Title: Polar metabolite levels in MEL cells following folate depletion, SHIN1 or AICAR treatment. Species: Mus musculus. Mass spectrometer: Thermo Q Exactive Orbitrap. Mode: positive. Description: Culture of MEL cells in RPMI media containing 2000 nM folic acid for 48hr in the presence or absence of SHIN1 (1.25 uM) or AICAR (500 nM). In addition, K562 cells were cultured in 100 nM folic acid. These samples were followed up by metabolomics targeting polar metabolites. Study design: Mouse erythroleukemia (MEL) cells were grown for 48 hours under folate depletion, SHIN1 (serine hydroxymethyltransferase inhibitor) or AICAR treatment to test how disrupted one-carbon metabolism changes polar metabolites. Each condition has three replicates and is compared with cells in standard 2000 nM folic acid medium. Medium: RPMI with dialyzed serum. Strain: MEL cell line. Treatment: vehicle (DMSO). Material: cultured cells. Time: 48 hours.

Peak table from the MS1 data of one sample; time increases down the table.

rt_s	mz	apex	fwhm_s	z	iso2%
264	144.079	2.0e6	18	-	-
264	180.095	1.5e6	17	-	-
264	112.039	1.1e6	21	-	-
264	121.069	3.8e5	17	-	-
264	330.147	3.5e5	10	-	-
264	532.188	3.5e5	11	-	-
264	784.585	3.4e5	24	-	-
264	146.165	3.2e5	49	-	-
265	107.061	1.7e6	17	-	-
265	286.080	4.1e5	14	-	-
266	143.088	1.7e6	13	-	-
266	143.127	4.1e5	21	-	-
266	279.059	2.6e5	17	-	-
268	159.040	1.5e6	16	-	-
268	177.051	1.3e6	16	-	-
268	375.090	9.8e5	17	1	-
268	126.074	6.6e5	21	-	-
268	156.066	4.9e5	33	-	-
268	322.094	3.7e5	29	-	-
268	199.033	3.3e5	13	-	-
268	154.061	2.9e5	14	-	-
268	290.124	2.8e5	12	-	-
268	194.078	2.5e5	11	-	-
268	130.159	2.4e5	27	-	-
268	432.093	2.4e5	20	-	-
269	180.079	1.3e6	14	-	-
269	217.118	5.1e5	30	-	-
269	236.113	3.4e5	20	-	-
269	333.141	2.8e5	10	-	-
269	173.056	2.6e5	13	-	-
269	293.098	2.4e5	31	-	-
271	218.079	5.8e5	16	-	-
271	212.103	4.6e5	51	-	-
271	263.085	4.2e5	20	-	-
271	253.082	4.1e5	31	-	-
271	371.138	4.0e5	17	-	-
271	264.144	3.6e5	18	-	-
271	192.070	3.0e5	14	-	-
271	138.038	2.6e5	11	-	-
272	184.108	1.2e6	23	-	-
272	143.089	1.2e6	10	-	-
272	139.050	1.1e6	33	-	-
272	321.056	8.4e5	13	-	-
272	181.061	5.3e5	20	-	-
272	313.053	4.9e5	12	-	-
272	243.079	3.7e5	21	-	-
272	143.091	3.5e5	7	-	-
272	133.077	3.3e5	7	-	-
272	320.061	2.7e5	26	-	-
274	169.061	1.6e6	20	-	-
274	239.064	1.0e6	17	-	-
274	307.114	9.3e5	24	-	-
274	234.061	6.8e5	47	-	-
274	189.051	5.8e5	11	-	-
274	291.071	5.7e5	17	-	-
274	293.134	5.7e5	28	-	-
274	236.077	5.6e5	26	-	-
274	121.040	5.3e5	21	-	-
274	511.029	4.3e5	21	1	-
274	329.098	3.9e5	44	-	-
274	206.077	3.7e5	11	-	-
274	258.072	2.7e5	44	-	-
274	152.057	2.6e5	11	-	-
274	279.119	2.6e5	14	-	-
274	242.114	2.5e5	10	-	-
274	316.150	2.5e5	20	-	-
274	345.093	2.4e5	14	-	-
274	361.075	4.6e5	44	1	-
275	155.082	2.0e6	18	-	-
275	373.105	7.4e5	17	1	-
275	148.043	6.9e5	14	-	-
275	300.069	6.7e5	23	-	-
275	358.076	3.1e5	20	-	-
275	412.109	2.9e5	40	-	-
275	298.115	2.8e5	16	-	-
275	277.066	2.5e5	13	-	-
275	320.189	3.1e5	26	-	-
276	186.076	1.3e6	18	-	-
276	218.139	7.9e5	20	-	-
276	242.100	5.6e5	41	-	-
276	217.071	5.1e5	17	-	-
276	175.072	4.5e5	28	-	-
276	349.001	4.1e5	33	-	-
276	162.998	3.8e5	44	-	-
276	117.082	3.5e5	23	-	-
276	248.124	3.2e5	9	-	-
276	117.063	3.1e5	59	-	-
276	240.142	3.0e5	27	-	-
276	202.035	3.0e5	43	-	-
276	166.072	2.9e5	18	-	-
276	184.061	2.5e5	17	-	-
277	335.107	8.2e5	13	-	-
278	134.027	1.7e6	18	-	-
278	208.082	1.3e6	58	-	-
278	235.093	1.1e6	24	-	-
278	446.109	6.8e5	11	-	-
278	303.082	6.4e5	30	-	-
278	446.091	4.9e5	14	-	-
278	178.071	4.2e5	41	-	-
278	146.118	3.8e5	14	-	-
278	114.066	3.6e5	14	-	-
278	158.081	3.2e5	10	-	-
278	295.054	2.6e5	16	-	-
278	270.060	2.6e5	16	-	-
278	210.134	2.4e5	13	-	-
278	447.106	2.1e6	14	1	2
278	403.116	8.9e5	11	1	-
278	393.288	2.8e5	7	-	-
279	359.089	3.7e5	15	-	-
279	212.056	3.7e5	17	-	-
279	250.112	3.1e5	39	-	-
279	397.118	2.7e5	41	-	-
279	402.119	2.5e5	10	-	-
281	273.072	1.7e6	17	1	-
281	306.082	1.3e6	16	-	-
281	128.034	1.1e6	17	-	-
281	317.098	6.7e5	21	-	-
281	441.136	6.5e5	14	-	-
281	334.124	6.3e5	19	1	-
281	291.082	5.3e5	24	-	-
281	202.108	4.3e5	31	-	-
281	556.132	4.1e5	17	-	-
281	632.148	3.9e5	11	-	-
281	386.038	3.9e5	11	-	-
281	490.028	3.6e5	11	-	-
281	406.098	3.5e5	24	-	-
281	308.079	3.3e5	11	-	-
281	206.103	3.1e5	54	-	-
281	213.051	3.1e5	27	-	-
281	227.066	2.8e5	16	-	-
281	387.034	1.7e6	11	1	-
282	381.083	2.0e6	11	-	-
282	491.025	1.5e6	17	1	-
282	370.098	1.2e6	20	1	-
282	115.039	1.1e6	17	-	-
282	409.114	7.9e5	16	-	-
282	349.077	7.4e5	17	-	-
282	271.056	6.2e5	21	1	-
282	201.040	6.1e5	17	-	-
282	640.116	4.9e5	9	-	-
282	409.016	4.6e5	13	-	-
282	371.059	4.2e5	20	-	-
282	574.069	3.7e5	20	-	-
282	318.049	3.0e5	9	-	-
282	498.127	2.9e5	20	-	-
282	403.008	2.8e5	14	-	-
282	223.045	2.8e5	11	-	-
282	284.088	2.5e5	18	-	-
282	241.069	2.5e5	10	-	-
282	395.099	2.4e5	13	-	-
283	359.059	1.3e6	39	-	-
283	474.055	1.0e6	20	-	-
283	600.122	9.8e5	16	-	-
283	366.103	9.2e5	21	-	-
283	336.093	9.2e5	28	-	-
283	171.029	8.9e5	16	-	-
283	383.083	8.7e5	13	1	-
283	331.066	8.3e5	18	-	-
283	396.095	7.0e5	14	1	-
283	296.098	7.0e5	24	-	-
283	450.142	6.7e5	14	1	-
283	145.061	6.0e5	20	-	-
283	311.037	5.5e5	18	-	-
283	424.109	5.3e5	24	-	-
283	323.082	4.5e5	13	-	-
283	266.068	4.2e5	20	-	-
283	489.048	3.7e5	32	-	-
283	143.034	3.6e5	9	-	-
283	294.082	3.5e5	38	-	-
283	343.094	3.5e5	5	-	-
283	286.104	3.3e5	43	-	-
283	292.103	3.3e5	16	-	-
283	422.023	3.1e5	27	-	-
283	290.135	3.1e5	45	-	-
283	242.158	2.8e5	23	-	-
283	244.093	2.6e5	14	-	-
283	211.072	2.5e5	7	-	-
283	270.072	2.4e5	13	-	-
285	215.139	1.5e6	24	1	-
285	245.096	1.5e6	26	-	-
285	264.072	9.0e5	50	-	-
285	193.084	6.4e5	16	-	-
285	177.040	4.5e5	16	-	-
285	194.118	2.8e5	18	-	-
285	512.106	2.5e5	9	-	-
286	377.088	4.5e5	24	-	-
286	237.072	3.9e5	23	-	-
286	209.053	3.6e5	17	-	-
286	133.050	3.1e5	21	-	-
286	436.109	2.5e5	17	-	-
288	241.155	2.0e6	28	-	-
288	353.117	1.1e6	32	-	-
288	174.076	4.3e5	47	-	-
288	112.087	4.2e5	19	-	-
288	246.099	2.5e5	11	-	-
289	104.071	1.7e6	110	-	-
289	337.077	1.3e6	28	-	-
289	343.049	6.3e5	27	-	-
289	302.087	3.2e5	31	-	-
291	267.009	1.6e6	44	-	-
